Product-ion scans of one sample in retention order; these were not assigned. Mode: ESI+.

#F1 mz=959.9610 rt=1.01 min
157.0796 500, 205.0989 523,
365.1227 416, 461.0245 583,
512.8690 452, 565.9687 595,
596.3366 606, 688.0294 404,
714.7037 428, 716.5298 761,
755.0126 535, 772.4034 476,
780.9006 428, 783.4554 404,
835.4060 535, 851.0678 642,
922.0039 416, 959.9730 999

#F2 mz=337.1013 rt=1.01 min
124.0434 250, 139.1140 264,
146.0577 307, 150.0656 221,
155.0359 293, 157.0871 293,
181.0804 341, 185.0171 279,
190.0784 230, 215.9676 327,
219.0201 312, 223.0947 221,
245.0613 288, 246.9905 264,
263.0774 235, 290.0899 221,
291.1226 245, 337.1043 999

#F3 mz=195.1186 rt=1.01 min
84.9563 189, 89.0616 189,
101.0605 259, 112.9707 200,
133.0860 207, 135.1080 204,
143.1070 248, 145.9687 278,
150.0924 244, 153.0523 204,
155.0359 211, 171.0411 244,
171.9573 192, 173.0407 278,
175.0441 196, 177.1146 218,
186.0690 233, 195.1176 999

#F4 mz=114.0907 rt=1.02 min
112.9644 151, 113.0236 132,
113.9714 95, 114.0909 999,
114.1287 14

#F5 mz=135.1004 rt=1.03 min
77.0571 510, 84.0087 379,
97.9634 372, 100.9825 211,
106.8885 379, 109.9931 233,
110.0682 372, 123.9991 460,
124.0323 503, 127.0629 554,
133.0432 452, 135.0997 999

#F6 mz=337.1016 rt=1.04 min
127.1190 328, 133.1006 356,
176.0673 440, 182.0244 370,
188.0677 545, 205.0975 999,
220.0168 398, 225.1208 531,
230.9966 328, 235.0341 349,
247.0468 349, 291.0754 412,
295.0344 454, 300.0224 349,
302.0771 405, 319.0049 384,
335.0376 356, 337.1035 678

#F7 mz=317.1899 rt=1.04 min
89.0626 94, 99.1152 86,
106.0526 95, 127.0719 90,
149.0608 86, 157.0817 999,
157.1179 119, 158.0833 180,
159.0664 110, 171.0593 101,
175.1020 122, 183.0982 245,
185.0009 103, 186.9796 86,
219.0539 104, 246.9874 108,
286.0549 86, 299.2166 101

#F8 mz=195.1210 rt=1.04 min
113.9438 696, 119.0475 999,
124.9962 817, 137.0582 651,
138.0667 832, 144.1183 969,
151.1040 832, 153.0474 787,
153.0844 696, 154.9591 772,
155.0292 802, 164.1008 848,
167.0047 969, 176.9954 696,
177.1040 772, 183.1728 666,
191.0538 878, 195.1220 772

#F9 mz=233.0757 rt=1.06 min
100.0387 261, 116.0095 326,
129.0176 316, 132.1013 281,
132.9628 316, 139.0834 336,
142.0495 306, 142.9666 251,
158.0714 668, 160.0519 296,
166.1005 326, 188.0588 321,
197.1230 256, 205.0276 306,
207.0444 321, 209.0338 316,
218.0639 301, 233.0771 999

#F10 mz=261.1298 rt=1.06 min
82.0230 183, 131.0807 157,
132.0990 180, 143.1072 171,
181.0697 157, 183.0971 163,
191.0372 207, 200.1975 174,
203.0461 163, 213.0817 168,
215.0501 189, 216.1226 163,
219.0597 180, 226.0593 204,
234.0706 168, 237.0678 201,
240.1263 228, 261.1297 999

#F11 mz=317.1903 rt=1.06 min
81.0687 281, 150.0656 236,
157.0814 999, 169.0479 272,
170.0560 227, 183.0942 669,
185.0902 210, 190.0921 281,
191.1555 254, 203.0234 339,
223.1690 312, 227.1079 254,
236.0328 227, 238.0736 214,
247.0405 210, 248.9147 241,
300.0947 219, 301.0505 245

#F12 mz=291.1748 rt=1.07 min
115.0874 171, 123.0413 180,
129.0516 143, 157.0824 999,
158.0833 238, 159.0287 161,
173.1245 149, 181.0349 146,
198.0877 183, 199.0670 158,
201.1250 174, 205.9891 165,
216.0553 180, 218.1168 174,
226.0474 155, 272.1378 180,
274.9951 168, 276.1118 195

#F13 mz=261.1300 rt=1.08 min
82.0231 115, 132.1000 179,
133.1029 117, 151.0743 122,
152.0691 153, 187.9307 126,
191.0566 203, 202.0237 153,
203.0547 177, 209.1519 113,
215.0591 128, 221.0277 122,
227.1650 137, 237.0624 133,
238.0769 181, 245.0844 195,
251.0704 161, 261.1281 999

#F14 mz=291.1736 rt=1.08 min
105.0385 181, 117.0882 137,
127.0360 178, 130.0484 145,
131.0011 164, 132.0796 131,
133.0823 150, 135.1150 186,
144.0969 134, 151.1086 148,
157.0824 999, 158.0865 153,
210.1057 161, 217.0777 150,
221.0303 172, 229.0106 129,
245.0659 137, 275.0877 170

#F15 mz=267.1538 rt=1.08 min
81.0723 321, 117.0861 286,
128.0452 315, 149.1358 374,
157.0872 310, 158.9009 263,
171.0204 292, 177.0008 298,
179.0322 321, 193.0259 356,
203.0161 339, 208.0596 315,
209.0426 350, 209.0714 263,
223.1662 321, 225.9996 391,
236.2196 275, 267.1523 999

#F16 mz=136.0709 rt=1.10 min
89.0570 146, 97.9891 210,
114.0437 190, 115.0278 213,
115.0876 156, 117.0108 217,
117.0409 230, 118.9434 210,
121.0932 112, 124.0191 210,
126.0354 196, 126.0518 230,
126.9711 142, 136.0721 999

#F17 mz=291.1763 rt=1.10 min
107.0697 397, 113.0745 397,
132.1002 390, 157.0823 999,
158.0905 356, 185.0065 342,
186.1153 342, 198.0831 342,
204.0771 410, 205.9893 438,
219.0675 349, 224.8672 342,
229.1613 417, 230.0177 410,
251.1052 438, 253.0327 506,
258.9747 383, 278.1099 417

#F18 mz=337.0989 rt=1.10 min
120.0791 234, 139.0414 342,
157.0772 243, 182.0783 207,
188.0731 410, 211.0618 234,
214.9249 230, 225.1102 310,
228.9806 288, 230.0902 230,
248.9715 216, 254.9485 225,
280.0682 211, 296.0440 234,
318.1668 283, 319.2932 266,
332.2206 194, 337.1002 999

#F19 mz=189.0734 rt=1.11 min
99.0460 428, 111.0771 452,
112.0272 444, 117.0387 428,
118.0629 476, 130.0462 579,
144.0368 579, 144.0898 444,
146.0553 817, 148.0708 476,
155.0583 452, 166.0700 444,
168.0327 492, 169.0455 452,
170.0614 999, 173.0854 500,
180.0724 476, 185.0065 460

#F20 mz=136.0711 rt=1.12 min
97.9911 160, 99.0816 172,
103.0168 160, 109.0975 160,
112.0441 166, 115.0385 257,
117.0887 106, 124.0103 166,
125.9818 142, 126.0153 36,
126.0432 169, 136.0715 999

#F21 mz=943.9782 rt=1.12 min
181.0914 527, 183.0949 333,
244.1029 435, 315.1035 398,
326.8591 342, 343.0339 407,
358.8337 398, 382.4214 500,
383.1028 527, 497.9394 583,
568.9894 592, 679.5576 601,
781.8640 490, 790.9836 601,
810.8433 490, 831.0695 398,
852.5035 342, 943.9823 999

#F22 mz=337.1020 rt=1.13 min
135.1105 263, 183.1031 254,
193.0536 331, 200.0711 258,
201.0773 289, 236.9942 263,
246.0814 327, 257.2226 250,
275.1539 327, 284.9992 297,
285.0362 271, 294.0373 263,
295.2022 241, 296.1502 237,
299.0755 241, 319.0692 245,
335.1436 267, 337.1031 999

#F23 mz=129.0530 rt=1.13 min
83.0465 492, 84.9582 406,
85.0242 367, 96.0288 453,
101.0585 382, 102.9925 539,
103.0552 297, 105.0447 531,
107.0306 453, 110.0078 398,
111.0477 328, 114.0451 773,
117.0323 476, 118.9738 445,
123.9239 546, 127.0518 546,
127.1169 211, 129.0514 999

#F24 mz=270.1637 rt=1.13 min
133.0158 144, 135.1041 208,
135.9446 241, 139.0719 199,
156.0314 135, 157.0846 999,
158.0896 196, 158.1142 141,
158.9612 144, 166.9946 153,
183.0356 126, 189.1606 153,
195.1054 187, 207.0018 165,
213.1023 196, 221.0929 126,
233.0674 150, 236.1279 160

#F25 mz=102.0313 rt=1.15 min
78.9008 91, 79.0151 999,
79.1007 136, 79.9188 74,
81.9834 30, 82.0159 143,
84.9600 72, 87.9934 72,
88.0220 770, 88.1204 39,
89.0175 42, 91.0267 86,
97.0240 113, 99.8517 37,
99.9074 99, 100.0318 113

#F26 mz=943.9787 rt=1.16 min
157.0747 297, 207.1048 304,
293.1744 277, 356.9096 283,
512.0540 223, 520.1925 310,
593.9095 216, 600.4460 371,
617.0924 230, 660.5068 277,
662.9643 236, 762.2655 290,
768.9729 257, 771.5359 371,
798.4117 378, 805.8239 243,
827.5444 250, 943.9913 999

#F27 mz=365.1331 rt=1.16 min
167.0627 691, 182.0917 669,
188.0674 957, 189.1550 585,
195.1192 755, 203.0520 649,
206.1007 542, 210.9230 883,
227.0061 585, 231.1661 680,
233.0715 999, 239.9847 553,
250.1221 521, 273.0384 595,
275.0449 755, 317.0601 574,
345.1936 553, 363.2126 669

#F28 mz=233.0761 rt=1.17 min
99.0419 275, 145.9736 204,
148.0222 178, 169.0686 238,
173.0931 200, 181.0724 223,
184.0898 212, 188.0206 182,
192.9744 357, 196.1100 267,
203.0632 175, 206.0120 238,
209.0425 167, 211.0182 200,
211.0996 208, 214.9918 156,
220.1349 212, 233.0784 999

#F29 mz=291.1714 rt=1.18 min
157.0850 999, 158.0890 115,
159.0915 190, 166.0647 168,
173.9924 97, 179.0645 236,
181.0858 168, 201.9925 218,
215.0239 161, 226.9760 183,
245.9532 244, 247.0406 186,
252.9565 36, 269.0147 161,
280.7378 129, 289.2075 154,
291.1683 150

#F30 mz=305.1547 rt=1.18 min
137.0629 315, 138.0807 281,
153.0918 262, 172.0577 271,
175.0652 276, 187.0204 330,
189.0919 271, 193.1419 320,
215.0356 257, 219.9902 315,
220.1438 301, 241.0803 344,
266.1660 301, 278.0565 286,
285.0527 325, 290.9396 267,
303.2058 271, 305.1563 999

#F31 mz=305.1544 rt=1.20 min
128.1509 274, 129.0764 303,
130.0505 303, 131.0898 257,
137.0558 291, 167.1126 325,
196.0681 348, 215.0646 325,
217.0774 297, 219.0229 303,
262.9610 348, 265.0565 263,
267.1082 348, 276.1612 285,
287.1666 354, 293.1126 320,
300.9986 440, 305.1544 999

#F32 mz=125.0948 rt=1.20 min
84.9580 406, 93.0678 322,
101.0244 449, 107.0016 457,
108.0852 390, 110.9804 432,
111.9891 517, 115.0041 127,
115.0240 999, 125.0959 694

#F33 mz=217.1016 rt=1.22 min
84.9562 114, 118.0829 125,
128.9859 108, 132.0028 112,
133.9191 102, 136.0557 98,
154.0461 144, 154.9911 114,
157.0801 259, 160.0567 110,
167.1048 114, 170.1051 119,
174.9833 225, 176.9502 100,
184.1111 117, 195.0483 112,
198.0432 174, 217.1036 999

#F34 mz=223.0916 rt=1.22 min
91.0570 707, 99.1111 495,
131.0100 463, 150.0947 447,
151.0154 414, 166.0850 439,
177.1329 617, 182.9356 528,
184.1003 463, 185.0656 536,
187.0964 455, 198.1329 487,
201.2208 569, 203.9914 512,
207.0631 536, 211.2002 422,
216.9629 471, 223.0930 999

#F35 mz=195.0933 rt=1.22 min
88.9460 349, 124.0388 471,
128.9836 707, 136.0757 914,
136.0998 490, 138.0641 358,
152.9414 377, 154.0782 443,
159.0135 396, 159.0612 500,
168.0684 415, 171.9636 405,
176.9846 471, 177.0058 999,
178.1117 471, 179.0665 547,
182.0698 613, 191.0536 471

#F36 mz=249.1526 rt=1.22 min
122.9573 355, 122.9992 409,
123.1165 362, 136.0735 758,
140.9178 362, 154.0806 295,
167.0019 335, 173.1060 362,
183.1052 295, 187.9713 335,
191.9762 409, 195.0994 309,
203.0175 999, 207.0643 309,
209.1228 570, 221.0214 275,
226.1459 416, 233.1489 342

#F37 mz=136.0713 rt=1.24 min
90.0154 128, 95.0482 148,
97.9869 113, 101.9849 144,
106.0238 77, 116.0287 148,
118.9627 102, 124.0566 106,
125.0695 130, 125.9122 57,
134.0896 113, 136.0726 999

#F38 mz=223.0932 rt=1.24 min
98.0579 340, 98.9745 367,
109.0993 353, 112.9918 387,
139.9602 489, 144.0011 415,
147.0768 408, 166.0835 639,
167.0843 421, 169.0245 340,
177.0025 605, 181.0669 673,
182.9819 428, 183.0325 360,
183.0997 380, 183.9195 333,
198.1329 564, 223.0937 999

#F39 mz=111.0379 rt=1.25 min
83.0518 281, 87.0019 383,
88.0220 999, 90.0041 124,
97.0083 335, 99.0073 519,
100.0126 243, 100.1402 146,
101.0284 254, 102.0311 686,
105.0180 378

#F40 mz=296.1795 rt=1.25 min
102.0472 213, 115.0404 206,
135.0038 209, 136.0789 213,
140.0756 209, 141.0856 202,
166.0286 217, 173.0563 195,
175.9826 209, 183.0998 999,
183.1322 294, 184.1004 195,
209.0480 195, 214.9128 202,
219.0346 209, 248.0674 239,
257.2487 301, 275.2523 198

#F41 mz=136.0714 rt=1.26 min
102.0774 117, 125.0206 130,
132.0052 117, 136.0727 999

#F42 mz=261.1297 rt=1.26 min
130.0493 90, 155.0705 93,
159.1166 113, 159.9788 111,
183.0704 99, 183.1043 171,
191.0427 124, 207.0473 115,
214.1376 88, 219.0966 99,
235.0920 106, 242.0515 115,
244.1119 181, 245.0893 104,
248.0989 111, 251.0450 102,
259.1602 110, 261.1325 999

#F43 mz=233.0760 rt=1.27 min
116.9955 758, 142.1254 698,
144.9869 578, 147.0503 722,
160.0569 999, 167.0767 879,
177.9711 746, 188.0697 758,
191.0243 662, 193.0838 578,
194.1278 614, 196.0905 566,
198.0798 650, 209.0381 662,
210.9719 530, 211.9299 638,
212.0690 855, 220.0610 711

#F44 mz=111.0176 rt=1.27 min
79.0146 468, 87.0024 460,
87.9989 436, 88.0188 888,
91.0115 500, 92.8702 333,
97.0296 611, 99.0133 634,
99.9650 293, 100.0118 904,
100.0318 999, 100.0665 389,
102.0312 301, 109.0246 404

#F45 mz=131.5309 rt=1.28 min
86.0929 670, 87.0938 548,
97.0613 536, 105.0731 597,
106.8946 999, 109.0412 755,
111.0161 183, 112.9939 280,
113.0574 573, 113.9624 901,
114.9615 402, 115.0725 670

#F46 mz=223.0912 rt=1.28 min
85.0994 286, 95.0832 226,
131.0397 314, 142.9523 230,
156.0834 238, 159.9713 214,
160.9672 222, 177.0933 218,
181.0706 298, 182.0738 262,
183.0973 423, 188.1325 210,
198.0489 214, 201.0629 250,
203.9518 210, 211.0703 254,
221.0364 274, 223.0910 999

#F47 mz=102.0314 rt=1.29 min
77.9085 140, 79.0170 342,
84.9526 63, 88.0223 999,
88.0979 57, 89.0156 138,
89.0456 34, 91.0310 206,
95.9371 66, 97.0267 353,
100.0306 131

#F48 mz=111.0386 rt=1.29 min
83.0555 495, 87.0028 485,
88.0269 699, 90.0079 485,
91.0229 747, 98.0185 175,
98.0481 155, 100.0088 242,
100.8565 204, 109.0100 679,
111.0413 999

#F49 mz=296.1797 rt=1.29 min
101.0585 243, 153.0499 190,
166.0862 201, 182.0969 175,
183.0990 999, 192.0040 216,
205.2043 167, 217.0276 243,
226.0174 216, 237.1104 209,
248.9178 160, 252.1246 220,
257.2574 167, 267.0076 213,
273.1401 209, 277.1313 201,
281.1147 194, 296.1772 171

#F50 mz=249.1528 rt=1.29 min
121.0405 380, 121.1018 368,
130.0846 270, 136.0708 447,
136.9720 337, 143.1022 380,
157.0796 306, 180.1523 313,
183.1000 270, 185.0415 245,
189.1138 251, 203.0376 405,
209.0712 294, 216.0670 362,
230.0567 496, 237.1165 319,
242.9534 245, 249.1526 999

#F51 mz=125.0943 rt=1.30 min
84.9557 939, 106.0178 422,
106.0403 620, 107.0840 586,
114.0160 388, 115.0277 422,
115.9581 362, 116.9439 465,
125.0964 999

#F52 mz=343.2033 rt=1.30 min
109.0724 228, 136.0721 213,
137.0582 221, 163.0756 395,
164.0752 209, 169.0401 186,
181.0777 275, 183.0978 999,
184.0735 201, 209.1227 213,
228.1198 232, 235.0859 190,
239.0296 201, 239.1466 221,
257.9761 213, 306.9984 190,
325.1769 197, 341.2776 228

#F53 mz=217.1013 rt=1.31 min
127.0786 158, 129.0448 147,
149.0143 155, 153.1021 155,
157.0853 343, 166.9970 158,
169.0195 158, 172.1387 169,
173.0696 183, 174.9915 174,
177.0065 147, 191.1226 147,
197.1427 169, 198.0407 188,
198.1612 172, 199.1317 149,
211.0154 158, 217.1024 999

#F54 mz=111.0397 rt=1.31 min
79.0182 616, 88.0026 464,
88.0252 999, 89.0025 446,
91.8737 143, 96.0073 571,
97.0064 437, 97.0299 687,
98.0087 553, 98.9568 437,
99.0082 651, 100.0149 482,
100.0302 749, 102.0312 580,
109.0163 508, 111.0413 544

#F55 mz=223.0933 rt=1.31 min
109.0620 272, 120.0787 199,
121.0800 199, 137.1119 234,
141.9560 199, 147.0408 195,
154.0784 276, 163.1131 253,
165.0557 172, 166.0794 207,
176.0779 207, 178.1199 222,
181.0724 467, 183.1062 256,
205.0989 180, 207.0474 188,
207.1477 218, 223.0929 999

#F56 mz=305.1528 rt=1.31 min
105.0691 237, 131.0671 237,
151.0107 251, 157.0796 237,
159.1116 211, 160.0897 206,
172.0604 260, 173.0827 242,
194.0503 224, 194.0919 322,
217.0805 242, 243.0466 273,
245.0645 229, 247.0406 229,
249.1064 300, 259.0450 211,
300.9298 260, 305.1566 999

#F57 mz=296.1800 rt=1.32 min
114.0904 175, 139.0835 166,
153.0499 164, 172.0656 186,
183.1020 999, 184.1222 156,
190.9438 145, 203.0178 166,
215.0736 177, 231.1206 161,
239.2421 158, 250.9316 169,
257.2551 142, 259.0161 202,
260.0165 150, 273.9401 156,
277.1082 183, 289.0959 175

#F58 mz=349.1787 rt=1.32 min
120.0594 302, 130.0483 286,
178.0057 255, 181.0751 239,
183.0328 286, 186.0772 276,
188.0665 916, 205.0869 317,
222.0200 370, 233.0399 250,
269.0311 265, 271.1407 265,
275.0546 328, 306.8800 255,
329.1476 307, 346.8853 375,
347.1041 286, 349.1833 999

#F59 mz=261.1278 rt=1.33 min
132.1010 96, 139.0764 96,
147.1131 108, 149.0920 84,
151.0742 84, 153.0967 112,
169.0505 92, 169.0893 83,
173.0407 92, 179.0614 108,
183.1012 81, 185.0848 120,
187.0667 134, 191.9489 83,
198.1163 110, 221.0897 89,
253.0071 83, 261.1306 999

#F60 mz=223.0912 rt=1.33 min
111.0455 407, 120.0765 341,
129.0606 341, 159.9663 323,
165.0531 293, 176.9663 305,
177.0982 299, 181.0729 359,
182.9627 365, 182.9923 299,
183.0919 311, 184.0141 305,
188.1189 467, 196.1212 455,
203.0275 383, 205.0800 329,
210.0797 425, 223.0951 999

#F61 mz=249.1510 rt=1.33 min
93.0698 329, 99.0478 540,
114.0840 308, 135.1149 356,
136.0742 999, 139.0358 397,
143.1066 370, 155.0830 410,
158.0714 329, 159.0714 376,
183.0947 322, 186.0636 390,
189.0208 404, 208.7864 465,
209.0396 335, 222.0496 417,
225.1387 479, 249.1534 759

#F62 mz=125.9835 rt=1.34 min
84.9590 999, 99.0043 261,
107.0820 380, 109.0620 336,
115.0280 515, 115.0448 492

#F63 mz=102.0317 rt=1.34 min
79.0157 519, 84.0068 86,
87.9205 78, 88.0214 999,
89.0231 104, 91.0238 139,
93.8838 68, 97.0286 214,
97.9220 123, 98.0284 115,
99.8537 32, 100.0307 108

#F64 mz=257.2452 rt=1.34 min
89.0569 789, 98.0658 763,
99.0439 631, 122.1092 644,
127.0741 736, 139.0389 841,
159.0287 855, 166.9738 841,
169.0143 710, 170.0820 644,
181.0938 671, 194.9857 999,
208.1428 920, 215.0385 618,
217.0344 697, 232.1322 736,
239.0881 907, 239.1573 618

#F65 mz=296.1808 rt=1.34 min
115.0362 170, 126.9676 170,
135.1196 165, 139.0459 176,
153.1656 153, 155.1102 165,
157.0671 156, 183.0985 999,
215.0473 159, 232.1353 214,
235.0920 179, 239.2390 205,
251.0829 156, 255.0436 170,
259.0641 176, 268.0819 185,
273.0579 170, 283.0267 165

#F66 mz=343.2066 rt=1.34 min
86.1030 337, 105.0303 280,
114.0989 325, 134.0897 337,
155.0706 285, 163.0594 297,
163.0750 537, 167.9113 280,
171.0281 382, 177.1081 285,
183.1009 999, 185.0442 354,
197.0728 280, 206.0634 274,
213.0062 263, 267.0954 365,
318.0635 342, 328.1229 314

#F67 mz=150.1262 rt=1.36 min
105.0303 37, 112.9897 16,
113.9820 43, 117.1226 26,
118.9649 27, 120.9179 5,
126.0464 40, 126.9933 32,
131.8338 9, 132.0012 91,
134.9369 20, 135.1004 46,
138.0503 24, 141.0053 34,
150.1273 999

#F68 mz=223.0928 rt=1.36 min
111.0455 205, 111.0833 171,
123.0700 186, 131.0739 189,
141.9581 329, 149.0920 168,
159.9694 320, 166.0814 174,
168.0144 174, 176.9266 186,
177.1082 180, 183.1027 289,
186.1369 189, 198.9548 180,
200.0427 183, 200.9670 168,
219.0496 180, 223.0964 999

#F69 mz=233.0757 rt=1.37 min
85.0205 777, 87.0251 944,
125.1030 763, 148.9923 735,
157.0796 749, 164.0880 860,
171.0333 749, 176.1623 624,
181.0510 805, 185.0090 624,
192.9318 680, 205.0362 818,
207.0302 888, 208.1141 930,
210.0422 763, 211.0789 708,
214.1058 763, 214.9801 999

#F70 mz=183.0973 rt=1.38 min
97.9699 65, 98.9726 45,
105.0365 48, 125.0964 75,
125.9839 41, 127.0607 48,
137.0932 43, 139.0319 45,
139.0692 41, 141.9564 69,
149.0969 50, 152.0396 46,
159.9676 93, 162.0321 52,
165.0873 144, 172.0526 56,
180.0696 45, 183.0988 999

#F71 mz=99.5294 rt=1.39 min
79.0121 220, 80.9917 999,
88.0195 237, 97.0280 999

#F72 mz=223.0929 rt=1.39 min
97.9695 179, 120.0747 166,
129.1082 179, 141.9594 166,
151.1061 183, 163.0114 157,
166.0928 230, 169.0480 157,
172.1048 157, 177.0987 135,
183.0972 195, 202.0605 138,
203.0260 234, 206.1520 157,
207.1362 215, 210.0596 166,
216.9633 157, 223.0918 999

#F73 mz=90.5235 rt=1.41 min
79.0162 640, 87.9821 102,
88.0215 999, 88.0530 241,
88.1184 118

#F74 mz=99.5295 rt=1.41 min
79.0174 714, 81.0973 542,
82.0104 999, 87.0047 785,
88.0231 428, 88.9987 928,
91.0077 414

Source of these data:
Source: Homo sapiens
Acquired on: maXis
Sample: material: hand skin swab; time: 4 months after first collection (Time2); method: maXis Impact, ESI positive; extract: ethanol-water (1:1)
Data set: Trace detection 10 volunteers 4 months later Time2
